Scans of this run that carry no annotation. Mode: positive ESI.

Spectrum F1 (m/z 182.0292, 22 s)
peak;mz;INTENSITY
1;72.937;3
2;95.049;3
3;113.964;19
4;116.966;7
5;123.044;7
6;130.982;9
7;131.974;11
8;141.959;5
9;144.997;8
10;156.997;4
11;158.017;5
12;159.013;100
13;159.969;9
14;160.014;5

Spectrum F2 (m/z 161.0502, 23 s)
peak;mz;INTENSITY
1;84.960;21
2;91.054;3
3;102.970;6
4;105.070;16
5;111.023;6
6;119.086;4
7;120.023;5
8;120.981;4
9;130.008;3
10;133.065;12
11;133.101;3
12;138.034;100
13;143.997;4
14;148.019;6
15;161.049;29

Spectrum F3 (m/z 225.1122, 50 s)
peak;mz;INTENSITY
1;57.070;40
2;67.054;36
3;69.070;33
4;71.049;45
5;81.070;62
6;93.070;45
7;95.086;88
8;99.044;39
9;109.101;55
10;119.086;33
11;123.044;88
12;133.065;37
13;135.044;100
14;137.096;37
15;162.007;41
16;165.055;34
17;165.091;56
18;183.101;34
19;184.969;39
20;207.101;58
21;207.138;72
22;225.111;83

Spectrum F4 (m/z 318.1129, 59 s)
peak;mz;INTENSITY
1;102.091;8
2;254.070;10
3;267.884;13
4;272.081;100
5;273.084;3
6;278.050;11
7;285.894;10
8;290.091;27
9;295.097;4
10;295.877;9

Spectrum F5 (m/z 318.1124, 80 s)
peak;mz;INTENSITY
1;69.070;3
2;109.101;3
3;120.987;4
4;145.066;3
5;149.059;6
6;149.133;3
7;155.071;3
8;160.098;3
9;237.908;3
10;254.070;14
11;267.883;19
12;272.081;100
13;273.086;4
14;277.055;3
15;278.050;31
16;285.892;21
17;290.091;35
18;295.878;14

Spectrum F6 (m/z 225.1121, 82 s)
peak;mz;INTENSITY
1;57.070;53
2;69.070;38
3;71.049;49
4;81.070;67
5;83.086;35
6;93.070;38
7;95.086;90
8;99.044;44
9;109.101;53
10;119.085;38
11;123.044;94
12;123.080;33
13;135.044;100
14;137.096;41
15;161.096;41
16;165.055;38
17;165.091;56
18;179.106;34
19;184.969;36
20;207.102;60
21;207.138;75
22;225.111;84

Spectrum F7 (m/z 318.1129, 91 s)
peak;mz;INTENSITY
1;95.086;3
2;150.063;4
3;229.075;5
4;254.070;4
5;267.884;27
6;272.081;100
7;273.084;4
8;276.055;3
9;277.056;4
10;278.050;29
11;285.894;14
12;290.091;32
13;295.097;5
14;295.878;13

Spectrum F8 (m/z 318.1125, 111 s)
peak;mz;INTENSITY
1;150.064;4
2;254.070;10
3;267.884;27
4;272.081;100
5;273.085;5
6;276.955;4
7;278.050;22
8;285.894;12
9;290.091;32
10;295.097;3
11;295.878;16

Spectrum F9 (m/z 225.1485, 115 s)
peak;mz;INTENSITY
1;57.070;47
2;69.070;40
3;71.049;39
4;81.070;62
5;83.086;35
6;93.070;51
7;95.086;87
8;99.044;43
9;109.101;71
10;119.086;43
11;123.044;100
12;123.081;36
13;123.117;34
14;135.044;89
15;137.096;38
16;147.080;35
17;165.055;40
18;165.091;68
19;183.102;37
20;207.101;49
21;207.138;77
22;225.147;76

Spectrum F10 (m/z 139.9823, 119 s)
peak;mz;INTENSITY
1;74.096;4
2;80.945;10
3;95.049;3
4;95.086;6
5;97.065;5
6;98.956;5
7;115.970;4
8;116.966;100
9;117.966;6
10;139.982;72

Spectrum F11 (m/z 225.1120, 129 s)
peak;mz;INTENSITY
1;57.070;43
2;67.054;34
3;69.070;41
4;71.049;39
5;81.070;70
6;93.070;45
7;95.049;38
8;95.086;96
9;99.044;33
10;109.065;34
11;109.101;57
12;119.086;39
13;123.044;100
14;135.044;93
15;161.096;39
16;162.007;43
17;165.055;40
18;165.091;51
19;184.970;36
20;207.102;56
21;207.138;68
22;225.111;98

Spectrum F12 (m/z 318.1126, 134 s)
peak;mz;INTENSITY
1;254.070;12
2;267.883;14
3;272.081;100
4;278.050;18
5;285.894;11
6;290.091;25
7;295.097;7
8;295.879;8

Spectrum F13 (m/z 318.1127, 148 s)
peak;mz;INTENSITY
1;120.987;3
2;254.070;10
3;267.883;12
4;272.051;3
5;272.081;100
6;273.082;6
7;278.050;13
8;285.893;8
9;290.091;34
10;295.097;8
11;295.878;3

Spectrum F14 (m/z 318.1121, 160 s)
peak;mz;INTENSITY
1;102.092;15
2;103.095;7
3;254.071;10
4;267.883;10
5;272.081;100
6;273.085;6
7;278.050;9
8;285.894;9
9;290.092;32
10;295.098;11
11;295.879;3

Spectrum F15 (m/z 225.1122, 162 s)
peak;mz;INTENSITY
1;57.070;34
2;71.049;34
3;81.070;53
4;83.086;41
5;84.960;48
6;93.070;53
7;95.049;34
8;95.085;69
9;99.044;35
10;109.101;52
11;121.065;36
12;123.044;85
13;123.080;37
14;135.044;86
15;137.096;34
16;162.007;44
17;165.055;37
18;165.091;39
19;183.101;54
20;207.101;48
21;207.138;63
22;225.111;100

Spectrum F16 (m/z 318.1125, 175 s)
peak;mz;INTENSITY
1;102.091;3
2;120.988;3
3;254.070;11
4;267.884;8
5;272.081;100
6;273.084;8
7;278.051;8
8;285.894;8
9;290.091;36
10;295.095;13
11;295.877;6

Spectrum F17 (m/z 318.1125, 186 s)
peak;mz;INTENSITY
1;102.091;4
2;236.060;3
3;254.070;13
4;267.883;8
5;272.081;100
6;273.084;7
7;278.051;6
8;285.894;6
9;290.091;42
10;295.097;16

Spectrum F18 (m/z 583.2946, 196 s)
peak;mz;INTENSITY
1;110.921;1
2;214.129;1
3;313.136;1
4;410.929;1
5;525.288;17
6;526.293;1
7;566.017;1
8;583.294;100

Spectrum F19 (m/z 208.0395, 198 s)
peak;mz;INTENSITY
1;55.018;3
2;59.049;3
3;73.065;14
4;84.960;100
5;102.970;25
6;120.981;12
7;124.073;5
8;125.986;19
9;135.044;6
10;143.997;59
11;149.060;4
12;151.039;3
13;157.993;12
14;162.007;9
15;167.013;9
16;167.977;22
17;177.055;5
18;184.969;9
19;184.991;5
20;185.988;29
21;191.070;3

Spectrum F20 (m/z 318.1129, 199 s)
peak;mz;INTENSITY
1;254.069;12
2;267.884;5
3;272.081;100
4;278.051;5
5;290.091;38
6;295.096;14
7;295.879;5

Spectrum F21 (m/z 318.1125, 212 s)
peak;mz;INTENSITY
1;236.060;4
2;254.069;9
3;272.081;100
4;273.084;4
5;278.051;6
6;290.092;35
7;295.096;15

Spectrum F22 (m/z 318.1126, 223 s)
peak;mz;INTENSITY
1;236.060;4
2;254.069;10
3;272.081;100
4;273.083;6
5;277.086;5
6;278.050;3
7;290.091;35
8;295.096;18

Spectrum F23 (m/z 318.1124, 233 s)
peak;mz;INTENSITY
1;254.070;11
2;272.081;100
3;273.084;6
4;277.086;4
5;278.051;5
6;290.091;34
7;295.096;21
8;300.086;3

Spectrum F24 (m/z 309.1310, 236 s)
peak;mz;INTENSITY
1;58.065;1
2;59.049;2
3;95.086;1
4;103.054;1
5;131.049;2
6;209.096;8
7;212.972;11
8;226.951;10
9;230.983;15
10;235.988;1
11;253.998;4
12;286.087;3
13;287.046;3
14;309.131;100

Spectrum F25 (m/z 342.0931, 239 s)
peak;mz;INTENSITY
1;105.034;10
2;163.076;16
3;277.055;5
4;278.050;100
5;279.053;12
6;296.061;9
7;301.065;16
8;319.077;57
9;320.078;7
10;342.092;10

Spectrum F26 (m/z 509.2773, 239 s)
peak;mz;INTENSITY
1;87.044;3
2;89.060;12
3;133.086;11
4;401.050;2
5;509.275;100

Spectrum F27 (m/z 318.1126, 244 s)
peak;mz;INTENSITY
1;236.058;4
2;254.070;10
3;272.081;100
4;273.084;6
5;277.083;4
6;290.091;31
7;295.097;19

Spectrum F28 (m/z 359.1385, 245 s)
peak;mz;INTENSITY
1;140.068;3
2;163.075;8
3;177.089;11
4;236.060;3
5;254.069;11
6;272.081;100
7;272.109;4
8;273.083;7
9;277.054;3
10;277.086;7
11;278.050;40
12;290.092;33
13;295.096;31
14;296.061;4
15;300.086;7
16;318.113;3
17;319.077;20
18;337.087;13

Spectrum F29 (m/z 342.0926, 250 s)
peak;mz;INTENSITY
1;105.034;8
2;163.075;14
3;166.982;4
4;277.053;7
5;278.050;100
6;279.053;12
7;296.061;10
8;301.067;11
9;314.065;4
10;319.077;61
11;320.079;8
12;342.092;14

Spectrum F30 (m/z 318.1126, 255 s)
peak;mz;INTENSITY
1;236.058;4
2;254.070;11
3;272.081;100
4;273.084;6
5;277.085;4
6;290.091;32
7;295.097;23
8;313.108;3
9;318.113;4

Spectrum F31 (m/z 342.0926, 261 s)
peak;mz;INTENSITY
1;105.033;10
2;163.075;20
3;166.982;5
4;277.055;5
5;278.050;100
6;279.052;12
7;296.061;8
8;301.066;11
9;319.077;55
10;320.079;8
11;342.092;11

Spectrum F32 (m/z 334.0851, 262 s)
peak;mz;INTENSITY
1;158.974;6
2;252.030;6
3;270.042;54
4;271.045;4
5;288.053;64
6;289.056;5
7;293.058;100
8;294.062;9
9;311.069;30
10;334.085;28

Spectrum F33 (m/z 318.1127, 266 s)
peak;mz;INTENSITY
1;236.058;4
2;254.070;11
3;272.081;100
4;273.084;7
5;277.085;4
6;290.091;32
7;295.097;25
8;318.112;4

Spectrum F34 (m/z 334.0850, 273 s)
peak;mz;INTENSITY
1;158.974;9
2;176.985;4
3;252.032;6
4;270.042;57
5;271.046;4
6;288.053;70
7;289.057;6
8;293.058;100
9;294.061;10
10;311.069;28

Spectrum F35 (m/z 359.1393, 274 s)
peak;mz;INTENSITY
1;58.066;3
2;163.075;9
3;177.089;10
4;214.107;4
5;254.070;12
6;266.080;4
7;272.081;100
8;273.084;5
9;277.085;4
10;278.050;28
11;290.091;42
12;295.097;36
13;312.087;11
14;313.107;3
15;318.114;4
16;319.077;17
17;330.098;25
18;331.101;9
19;337.087;10

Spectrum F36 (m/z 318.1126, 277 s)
peak;mz;INTENSITY
1;236.058;3
2;254.070;10
3;272.081;100
4;273.084;6
5;277.085;5
6;287.018;5
7;290.091;30
8;295.097;23
9;313.108;3
10;318.113;4

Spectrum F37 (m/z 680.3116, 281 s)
peak;mz;INTENSITY
1;187.149;4
2;189.127;4
3;288.055;4
4;364.071;6
5;412.156;31
6;421.142;7
7;438.144;24
8;440.188;16
9;442.206;8
10;447.118;7
11;465.132;87
12;466.137;12
13;483.210;6
14;485.223;6
15;512.210;5
16;583.488;4
17;609.262;100
18;610.265;20
19;637.293;22
20;638.295;13
21;662.298;5
22;680.309;52

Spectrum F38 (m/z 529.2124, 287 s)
peak;mz;INTENSITY
1;214.172;8
2;242.076;9
3;285.030;7
4;288.050;9
5;304.111;11
6;341.092;40
7;410.139;7
8;412.157;81
9;426.136;17
10;430.168;19
11;439.108;6
12;440.186;6
13;443.137;7
14;444.146;8
15;453.186;6
16;458.163;100
17;459.172;6
18;471.171;9
19;483.207;33
20;487.208;6
21;497.185;7
22;529.211;36

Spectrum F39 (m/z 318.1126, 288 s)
peak;mz;INTENSITY
1;229.075;3
2;236.059;3
3;254.070;11
4;272.081;100
5;273.084;6
6;277.085;5
7;290.091;33
8;295.097;25
9;313.108;4
10;318.112;5

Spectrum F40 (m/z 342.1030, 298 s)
peak;mz;INTENSITY
1;163.075;6
2;278.051;14
3;301.075;100
4;302.079;11
5;319.078;10
6;342.100;9

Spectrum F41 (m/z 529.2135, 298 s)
peak;mz;INTENSITY
1;185.132;8
2;214.171;19
3;250.178;51
4;274.063;13
5;288.050;10
6;301.076;9
7;304.112;20
8;327.128;7
9;341.092;37
10;412.157;100
11;426.137;30
12;430.168;18
13;440.188;9
14;444.148;9
15;458.161;78
16;459.168;18
17;471.173;18
18;482.201;9
19;483.206;34
20;487.200;8
21;515.198;10
22;529.213;46

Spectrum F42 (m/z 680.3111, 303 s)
peak;mz;INTENSITY
1;270.042;9
2;288.053;9
3;364.073;8
4;391.058;8
5;412.157;40
6;421.141;12
7;438.146;22
8;440.188;9
9;442.204;9
10;447.121;8
11;448.126;9
12;463.151;8
13;465.133;94
14;466.133;11
15;483.206;11
16;485.220;8
17;512.208;4
18;609.260;100
19;610.264;23
20;637.295;28
21;638.297;7
22;680.310;54

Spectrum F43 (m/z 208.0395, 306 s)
peak;mz;INTENSITY
1;73.065;14
2;84.960;100
3;102.970;25
4;120.981;11
5;125.986;21
6;135.044;4
7;143.997;59
8;157.993;3
9;162.007;9
10;167.013;21
11;167.977;5
12;185.988;9

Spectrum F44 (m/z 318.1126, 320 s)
peak;mz;INTENSITY
1;60.045;3
2;229.075;3
3;236.058;3
4;254.070;9
5;272.081;100
6;273.084;6
7;277.086;6
8;290.091;36
9;295.096;30
10;313.108;5
11;318.112;6

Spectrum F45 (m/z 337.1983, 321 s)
peak;mz;INTENSITY
1;196.977;2
2;212.972;6
3;214.988;1
4;226.951;11
5;230.982;4
6;235.989;2
7;240.967;34
8;258.977;7
9;281.994;7
10;293.172;3
11;315.040;1
12;337.198;100

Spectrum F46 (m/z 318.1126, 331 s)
peak;mz;INTENSITY
1;60.045;5
2;236.058;4
3;254.070;12
4;272.081;100
5;273.084;6
6;277.086;6
7;290.091;35
8;295.097;28
9;296.100;4
10;313.107;4
11;318.112;7

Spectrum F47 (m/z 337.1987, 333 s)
peak;mz;INTENSITY
1;81.070;1
2;196.977;1
3;212.972;6
4;214.988;1
5;226.951;9
6;230.983;3
7;235.988;3
8;240.967;28
9;258.978;6
10;281.994;7
11;293.171;3
12;315.041;1
13;337.198;100

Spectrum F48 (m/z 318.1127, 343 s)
peak;mz;INTENSITY
1;60.045;10
2;236.057;3
3;254.070;11
4;272.081;100
5;273.084;7
6;277.085;6
7;290.091;34
8;295.097;36
9;313.108;4
10;318.112;8

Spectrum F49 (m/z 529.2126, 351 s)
peak;mz;INTENSITY
1;270.042;19
2;288.051;16
3;300.081;12
4;304.112;11
5;341.091;45
6;410.142;16
7;412.157;100
8;413.163;15
9;426.135;20
10;430.169;19
11;440.191;16
12;443.138;14
13;444.146;18
14;453.184;20
15;458.163;91
16;471.173;23
17;482.198;15
18;483.207;38
19;486.191;11
20;513.180;15
21;515.197;15
22;529.214;49

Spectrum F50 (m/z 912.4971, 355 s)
peak;mz;INTENSITY
1;283.020;53
2;408.127;16
3;410.141;20
4;412.158;77
5;428.151;14
6;430.169;29
7;440.187;13
8;460.241;8
9;465.133;15
10;474.260;14
11;483.209;17
12;484.214;100
13;485.221;23
14;501.217;35
15;502.227;61
16;525.240;21
17;697.319;14
18;769.387;18
19;841.445;67
20;842.444;28
21;869.475;21
22;912.492;83

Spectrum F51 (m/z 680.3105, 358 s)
peak;mz;INTENSITY
1;270.043;9
2;288.053;11
3;336.077;9
4;364.072;14
5;391.056;7
6;412.157;38
7;413.161;6
8;421.141;14
9;438.145;24
10;440.190;12
11;442.204;11
12;447.119;9
13;448.129;9
14;465.132;100
15;466.135;12
16;483.205;8
17;485.222;9
18;609.261;98
19;610.265;20
20;637.294;31
21;638.298;7
22;680.311;48

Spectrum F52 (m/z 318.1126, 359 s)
peak;mz;INTENSITY
1;60.045;8
2;254.070;11
3;272.081;100
4;273.084;5
5;277.085;6
6;290.091;36
7;295.096;34
8;313.108;5
9;318.113;8

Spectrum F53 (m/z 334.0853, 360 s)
peak;mz;INTENSITY
1;149.060;4
2;150.064;4
3;158.974;6
4;176.985;4
5;252.032;6
6;270.043;53
7;271.045;4
8;288.053;65
9;289.057;3
10;293.058;100
11;294.061;10
12;311.069;21
13;312.073;4
14;334.085;40

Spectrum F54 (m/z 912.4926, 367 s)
peak;mz;INTENSITY
1;283.019;42
2;288.053;16
3;410.142;32
4;412.157;97
5;412.285;13
6;428.152;15
7;430.168;32
8;460.244;19
9;465.133;19
10;474.260;17
11;483.208;12
12;484.214;100
13;485.219;19
14;501.218;41
15;502.224;67
16;525.241;40
17;697.312;23
18;769.387;24
19;841.445;75
20;842.449;23
21;869.475;22
22;912.496;85

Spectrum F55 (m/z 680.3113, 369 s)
peak;mz;INTENSITY
1;147.117;7
2;270.042;8
3;288.053;9
4;336.076;8
5;341.092;7
6;364.072;11
7;412.157;36
8;421.142;12
9;438.145;23
10;440.189;11
11;442.203;11
12;447.117;9
13;448.129;10
14;465.132;100
15;466.135;13
16;483.205;9
17;485.223;7
18;609.261;100
19;610.265;20
20;637.293;30
21;638.298;7
22;680.311;50

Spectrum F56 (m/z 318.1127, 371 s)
peak;mz;INTENSITY
1;60.045;4
2;229.075;3
3;236.060;3
4;254.070;11
5;272.081;100
6;273.084;6
7;277.086;8
8;290.091;36
9;295.097;33
10;313.107;4
11;318.115;7

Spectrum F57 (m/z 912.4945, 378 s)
peak;mz;INTENSITY
1;283.019;25
2;410.142;23
3;412.157;94
4;412.282;11
5;413.161;15
6;430.168;26
7;440.188;17
8;453.183;11
9;465.133;17
10;483.206;12
11;484.215;100
12;485.219;21
13;501.218;39
14;502.225;72
15;525.242;34
16;609.303;11
17;697.313;31
18;769.390;16
19;841.443;82
20;842.449;23
21;869.473;28
22;912.493;88

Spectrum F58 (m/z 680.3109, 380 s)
peak;mz;INTENSITY
1;270.042;8
2;288.053;10
3;336.077;9
4;364.072;11
5;391.058;7
6;412.157;38
7;421.141;15
8;438.144;22
9;440.190;12
10;442.205;10
11;447.117;7
12;448.129;10
13;465.132;100
14;466.136;12
15;483.207;10
16;485.225;8
17;609.262;98
18;610.266;22
19;637.293;29
20;638.297;8
21;662.299;7
22;680.312;50

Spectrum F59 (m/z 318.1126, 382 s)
peak;mz;INTENSITY
1;60.045;4
2;236.060;4
3;254.070;12
4;272.081;100
5;273.085;7
6;277.086;5
7;290.091;33
8;295.097;38
9;313.106;5
10;318.112;11

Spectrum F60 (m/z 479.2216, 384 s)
peak;mz;INTENSITY
1;86.096;8
2;394.168;33
3;395.170;4
4;412.179;100
5;413.182;13
6;430.191;12
7;435.195;41
8;436.199;6
9;456.204;6
10;479.223;4

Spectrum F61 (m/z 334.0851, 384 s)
peak;mz;INTENSITY
1;158.974;10
2;164.152;6
3;252.032;8
4;270.042;60
5;271.045;5
6;288.053;64
7;289.056;5
8;293.058;100
9;294.061;7
10;305.195;5
11;311.069;29
12;334.085;43

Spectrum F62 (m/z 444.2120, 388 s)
peak;mz;INTENSITY
1;214.108;7
2;400.186;54
3;401.189;9
4;426.262;3
5;444.212;100

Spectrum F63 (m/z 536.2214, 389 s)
peak;mz;INTENSITY
1;408.125;21
2;410.141;52
3;411.145;8
4;412.179;5
5;451.167;6
6;454.168;100
7;455.171;15
8;472.177;8
9;495.194;31
10;496.199;6
11;536.229;5

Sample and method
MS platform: Q Exactive
Study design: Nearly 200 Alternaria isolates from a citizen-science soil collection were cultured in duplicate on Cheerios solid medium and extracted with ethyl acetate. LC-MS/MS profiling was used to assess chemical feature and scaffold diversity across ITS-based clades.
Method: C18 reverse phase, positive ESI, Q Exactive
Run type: blank
Dataset: Chemical and Genetic Fungal Diversity
Keywords: LCMS, ALTERNARIA
